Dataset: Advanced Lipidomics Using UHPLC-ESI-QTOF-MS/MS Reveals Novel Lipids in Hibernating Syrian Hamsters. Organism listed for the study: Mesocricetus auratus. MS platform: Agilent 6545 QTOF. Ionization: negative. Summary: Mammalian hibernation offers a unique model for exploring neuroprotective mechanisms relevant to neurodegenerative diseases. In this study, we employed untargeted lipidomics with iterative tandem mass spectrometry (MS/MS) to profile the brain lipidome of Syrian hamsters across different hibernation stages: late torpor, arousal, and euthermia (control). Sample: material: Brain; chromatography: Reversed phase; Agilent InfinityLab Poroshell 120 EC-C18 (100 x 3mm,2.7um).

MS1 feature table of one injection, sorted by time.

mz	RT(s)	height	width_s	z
742.538	680	5.2e2	9	-
694.492	680	4.6e2	4	-
609.544	680	4.5e2	6	-
654.566	681	2.0e3	7	-
696.577	681	1.4e3	7	-
592.528	681	1.2e3	10	-
802.640	681	8.7e2	8	1
668.545	681	4.9e2	7	1
149.978	681	4.8e2	5	-
80.963	681	5.4e2	29	-
885.776	681	4.5e2	7	-
981.650	682	3.6e3	5	1
1063.651	682	1.4e3	6	1
1145.654	682	7.8e2	5	-
98.026	682	6.1e2	19	-
921.631	682	5.9e2	7	1
593.531	683	5.3e2	7	-
861.483	684	7.4e2	6	1
943.487	684	6.1e2	5	-
527.446	684	5.6e2	18	-
596.528	684	4.8e2	9	-
1066.615	684	3.3e3	6	1
622.541	684	1.4e3	7	1
1148.618	684	1.2e3	6	1
878.564	684	8.3e2	7	1
757.499	684	7.5e2	5	-
925.658	684	7.1e2	6	-
776.559	684	6.4e2	5	-
1000.588	684	4.6e2	3	-
960.568	684	4.5e2	5	-
1006.595	684	4.5e2	5	-
1230.620	684	4.4e2	6	-
839.502	684	4.4e2	4	-
843.657	685	2.2e3	6	1
918.587	685	6.1e2	4	-
976.635	685	5.9e2	4	-
151.995	685	5.6e2	8	-
1021.658	685	5.4e2	3	-
154.947	685	4.5e2	9	-
938.653	686	2.0e3	6	-
